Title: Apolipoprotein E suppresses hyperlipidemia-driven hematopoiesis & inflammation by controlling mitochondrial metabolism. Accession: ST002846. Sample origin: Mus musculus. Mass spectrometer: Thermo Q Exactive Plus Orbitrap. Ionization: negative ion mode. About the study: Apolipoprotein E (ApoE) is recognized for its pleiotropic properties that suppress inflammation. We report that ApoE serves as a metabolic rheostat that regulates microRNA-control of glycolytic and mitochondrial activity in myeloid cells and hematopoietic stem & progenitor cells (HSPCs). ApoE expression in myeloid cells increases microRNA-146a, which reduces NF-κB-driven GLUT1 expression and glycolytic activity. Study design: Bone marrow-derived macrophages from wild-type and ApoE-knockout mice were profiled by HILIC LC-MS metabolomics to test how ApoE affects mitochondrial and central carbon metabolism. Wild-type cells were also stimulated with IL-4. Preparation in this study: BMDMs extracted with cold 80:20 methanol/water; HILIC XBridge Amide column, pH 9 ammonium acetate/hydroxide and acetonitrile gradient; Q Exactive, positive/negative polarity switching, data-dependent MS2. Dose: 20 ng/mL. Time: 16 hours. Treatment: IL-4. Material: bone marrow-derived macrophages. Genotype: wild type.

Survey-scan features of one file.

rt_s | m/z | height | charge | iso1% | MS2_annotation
4 | 60.017 | 3.7e6 | - | - |
7 | 134.895 | 1.5e7 | - | - |
7 | 136.892 | 5.2e6 | - | - |
7 | 61.018 | 2.4e6 | - | - |
7 | 135.895 | 1.7e6 | 1 | 5 |
11 | 89.025 | 2.8e6 | - | - |
14 | 61.018 | 2.4e6 | - | - |
18 | 61.988 | 5.3e6 | - | - |
19 | 60.017 | 3.6e6 | - | - |
21 | 119.035 | 1.2e7 | - | - |
30 | 60.017 | 3.8e6 | - | - |
37 | 61.018 | 2.4e6 | - | - |
40 | 61.988 | 3.6e6 | - | - |
42 | 60.017 | 3.8e6 | - | - |
43 | 65.015 | 2.2e6 | - | - |
52 | 60.017 | 3.6e6 | - | - |
52 | 89.025 | 3.1e6 | - | - |
59 | 60.017 | 3.8e6 | - | - |
61 | 61.988 | 3.2e6 | - | - |
62 | 65.015 | 2.4e6 | - | - |
66 | 61.988 | 4.7e6 | - | - |
69 | 88.041 | 1.5e6 | - | - | C3H6NO2-
73 | 60.017 | 3.8e6 | - | - |
76 | 61.988 | 2.7e6 | - | - |
81 | 89.025 | 2.9e6 | - | - |
85 | 89.025 | 2.9e6 | - | - |
87 | 60.017 | 3.7e6 | - | - |
87 | 65.015 | 2.5e6 | - | - |
93 | 88.041 | 1.5e6 | - | - | C3H6NO2-
106 | 60.017 | 3.8e6 | - | - |
116 | 89.025 | 3.0e6 | - | - |
118 | 60.017 | 3.8e6 | - | - |
126 | 130.088 | 2.8e6 | - | - |
128 | 128.036 | 1.5e6 | - | - | C5H6NO3-
133 | 60.017 | 3.9e6 | - | - |
135 | 265.075 | 3.8e6 | 1 | 8 |
135 | 89.025 | 2.7e6 | - | - |
140 | 141.017 | 1.8e7 | 1 | 4 |
142 | 65.015 | 1.9e6 | - | - |
142 | 201.026 | 1.5e6 | 1 | 9 |
145 | 88.041 | 1.5e6 | - | - |
147 | 89.025 | 3.2e6 | - | - |
149 | 60.017 | 3.6e6 | 1 | 2 |
161 | 141.017 | 1.6e7 | - | - |
161 | 498.931 | 8.4e6 | 1 | 9 |
164 | 88.041 | 1.5e6 | - | - |
168 | 116.929 | 3.0e6 | - | - |
168 | 512.961 | 1.6e6 | 1 | 11 |
169 | 412.967 | 5.5e6 | 1 | 9 |
169 | 98.949 | 4.0e6 | - | - |
169 | 368.978 | 1.6e6 | 1 | 7 |
171 | 136.892 | 4.2e6 | - | - |
171 | 293.180 | 2.2e6 | 1 | 15 |
171 | 315.011 | 1.7e6 | 1 | 10 |
173 | 265.148 | 1.1e7 | 1 | 12 |
173 | 165.041 | 7.6e6 | 1 | 4 |
173 | 61.018 | 2.6e6 | 1 | 3 |
173 | 309.175 | 1.4e6 | 1 | 18 |
174 | 239.060 | 1.2e7 | 1 | 1 |
174 | 313.079 | 7.6e6 | - | - |
174 | 695.317 | 4.9e6 | 1 | 35 |
174 | 60.017 | 4.5e6 | - | - |
174 | 339.201 | 2.6e6 | 1 | 20 |
174 | 223.029 | 1.7e6 | - | - |
174 | 867.526 | 1.7e6 | 1 | 50 |
174 | 865.511 | 1.6e6 | 1 | 55 |
176 | 325.185 | 7.0e6 | 1 | 19 |
176 | 819.524 | 2.0e6 | 1 | 51 |
178 | 311.169 | 9.4e6 | 1 | 16 |
179 | 298.130 | 1.0e7 | 1 | 15 |
179 | 297.154 | 4.5e6 | 1 | 19 |
179 | 343.171 | 2.8e6 | 1 | 25 |
181 | 134.895 | 1.8e7 | - | - |
181 | 136.892 | 5.8e6 | - | - |
181 | 294.066 | 2.9e6 | 1 | 10 |
181 | 135.895 | 2.0e6 | - | - |
181 | 388.156 | 1.9e6 | 1 | 28 |
181 | 365.141 | 1.4e6 | 1 | 25 |
183 | 434.267 | 2.0e7 | 1 | 24 |
183 | 374.246 | 8.6e6 | 1 | 22 |
183 | 187.007 | 5.3e6 | 1 | 6 |
183 | 410.223 | 2.6e6 | 1 | 23 |
183 | 209.086 | 2.3e6 | 1 | 8 |
183 | 168.990 | 2.2e6 | - | - |
184 | 200.057 | 5.1e6 | 1 | 8 |
184 | 296.045 | 2.9e6 | 1 | 17 |
184 | 172.992 | 2.0e6 | - | - |
184 | 389.292 | 1.6e6 | 1 | 24 |
186 | 60.017 | 4.8e6 | - | - |
186 | 61.988 | 3.3e6 | - | - |
186 | 225.150 | 2.6e6 | 1 | 15 |
186 | 228.019 | 2.4e6 | - | - |
186 | 211.134 | 2.1e6 | 1 | 13 |
188 | 270.026 | 5.8e6 | 1 | 10 |
188 | 327.234 | 3.1e6 | - | - |
188 | 229.145 | 2.0e6 | 1 | 11 |
188 | 289.130 | 1.8e6 | - | - |
188 | 214.003 | 1.7e6 | - | - |
188 | 195.070 | 1.5e6 | 1 | 8 |
189 | 283.265 | 1.1e8 | 1 | 19 |
189 | 239.129 | 3.3e7 | - | - |
189 | 445.201 | 2.5e7 | 1 | 22 |
189 | 421.156 | 1.2e7 | 1 | 20 |
189 | 281.249 | 1.2e7 | 1 | 15 |
189 | 303.234 | 2.3e6 | - | - |
189 | 365.268 | 1.5e6 | - | - |
195 | 197.155 | 2.3e7 | 1 | 13 |
195 | 195.139 | 1.3e7 | 1 | 13 |
195 | 115.077 | 6.9e6 | - | - |
197 | 255.233 | 1.1e8 | 1 | 17 | C16H31O2-
197 | 240.133 | 4.5e6 | - | - |
197 | 279.233 | 3.1e6 | 1 | 20 |
198 | 241.145 | 5.3e7 | 1 | 14 |
198 | 227.202 | 1.4e7 | 1 | 13 |
198 | 257.140 | 1.4e7 | 1 | 11 |
198 | 183.139 | 6.8e6 | 1 | 11 |
198 | 211.134 | 3.8e6 | 1 | 11 |
198 | 245.140 | 2.2e6 | - | - |
198 | 249.153 | 2.0e6 | 1 | 12 |
198 | 253.218 | 1.7e6 | 1 | 18 |
198 | 138.020 | 1.6e6 | - | - |
200 | 255.124 | 6.3e6 | 1 | 12 |
200 | 297.244 | 3.6e6 | 1 | 17 |
202 | 213.186 | 1.3e7 | 1 | 12 |
202 | 362.173 | 1.2e7 | 1 | 19 |
202 | 119.035 | 1.1e7 | - | - |
202 | 151.040 | 1.9e6 | - | - |
204 | 199.134 | 8.6e6 | 1 | 11 |
204 | 121.030 | 4.3e6 | 1 | 7 |
204 | 295.156 | 4.2e6 | 1 | 17 |
204 | 215.129 | 2.8e6 | 1 | 12 |
204 | 129.056 | 1.7e6 | - | - |
205 | 199.171 | 3.8e7 | 1 | 12 |
205 | 146.909 | 5.7e6 | 1 | 2 |
205 | 112.986 | 5.0e6 | - | - |
205 | 178.881 | 2.7e6 | - | - |
207 | 269.213 | 9.8e6 | 1 | 16 |
207 | 60.017 | 5.2e6 | - | - |
207 | 277.145 | 3.1e6 | 1 | 17 |
207 | 299.260 | 3.0e6 | 1 | 20 |
209 | 155.002 | 5.4e6 | - | - |
209 | 126.905 | 1.7e6 | - | - |
210 | 185.155 | 1.7e7 | 1 | 11 |
212 | 185.119 | 1.8e7 | 1 | 10 |
212 | 255.197 | 5.6e6 | 1 | 14 |
212 | 123.902 | 5.2e6 | - | - |
212 | 273.135 | 3.7e6 | 1 | 13 |
213 | 213.114 | 2.4e6 | 1 | 10 |
215 | 171.139 | 2.2e7 | 1 | 11 |
215 | 271.228 | 6.5e6 | 1 | 16 |
215 | 125.900 | 3.0e6 | - | - |
215 | 114.936 | 1.4e6 | - | - |
217 | 241.181 | 7.9e6 | 1 | 13 |
217 | 309.171 | 4.7e6 | 1 | 16 |
217 | 199.098 | 4.4e6 | 1 | 10 |
218 | 269.140 | 6.0e6 | 1 | 14 |
218 | 243.160 | 2.0e6 | - | - |
220 | 293.176 | 8.4e6 | 1 | 16 |
220 | 748.536 | 1.6e6 | 1 | 46 |
222 | 157.124 | 6.8e7 | 1 | 9 |
222 | 447.135 | 1.1e7 | 1 | 19 |
222 | 257.213 | 4.4e6 | 1 | 15 |
222 | 239.033 | 4.4e6 | - | - |
222 | 722.518 | 2.2e6 | 1 | 48 |
223 | 227.166 | 1.4e7 | 1 | 14 |
223 | 229.145 | 3.9e6 | 1 | 12 |
223 | 301.052 | 3.3e6 | 1 | 9 |
223 | 130.088 | 3.1e6 | - | - |
223 | 236.079 | 2.4e6 | - | - |
223 | 139.007 | 1.5e6 | - | - |
225 | 159.067 | 1.5e7 | 1 | 6 |
225 | 187.098 | 1.1e7 | 1 | 9 |
225 | 145.087 | 9.3e6 | 1 | 8 |
225 | 273.171 | 9.1e6 | 1 | 14 |
225 | 115.077 | 8.3e6 | 1 | 6 |
225 | 273.098 | 5.3e6 | 1 | 11 |
225 | 243.197 | 5.0e6 | 1 | 15 |
225 | 265.075 | 4.3e6 | 1 | 7 |
225 | 185.082 | 2.6e6 | 1 | 11 |
225 | 171.012 | 1.9e6 | - | - |
227 | 213.150 | 1.3e7 | 1 | 11 |
227 | 143.108 | 8.4e6 | 1 | 7 |
227 | 229.181 | 6.8e6 | 1 | 11 |
227 | 215.129 | 4.0e6 | 1 | 11 |
227 | 283.192 | 2.1e6 | 1 | 20 |
227 | 285.208 | 1.9e6 | 1 | 18 |
227 | 174.023 | 1.7e6 | - | - |
228 | 173.119 | 3.1e7 | 1 | 10 |
228 | 129.056 | 2.0e7 | - | - |
228 | 253.145 | 2.0e7 | 1 | 14 |
228 | 171.103 | 1.5e7 | 1 | 8 |
228 | 215.166 | 1.4e7 | 1 | 13 |
228 | 353.050 | 1.3e7 | 1 | 19 |
228 | 187.134 | 1.2e7 | 1 | 11 |
228 | 185.119 | 1.1e7 | 1 | 9 |
228 | 177.092 | 1.1e7 | 1 | 10 |
228 | 201.114 | 9.9e6 | 1 | 10 |
228 | 199.134 | 9.2e6 | 1 | 10 |
228 | 201.150 | 8.6e6 | 1 | 12 |
228 | 333.092 | 7.5e6 | 1 | 17 |
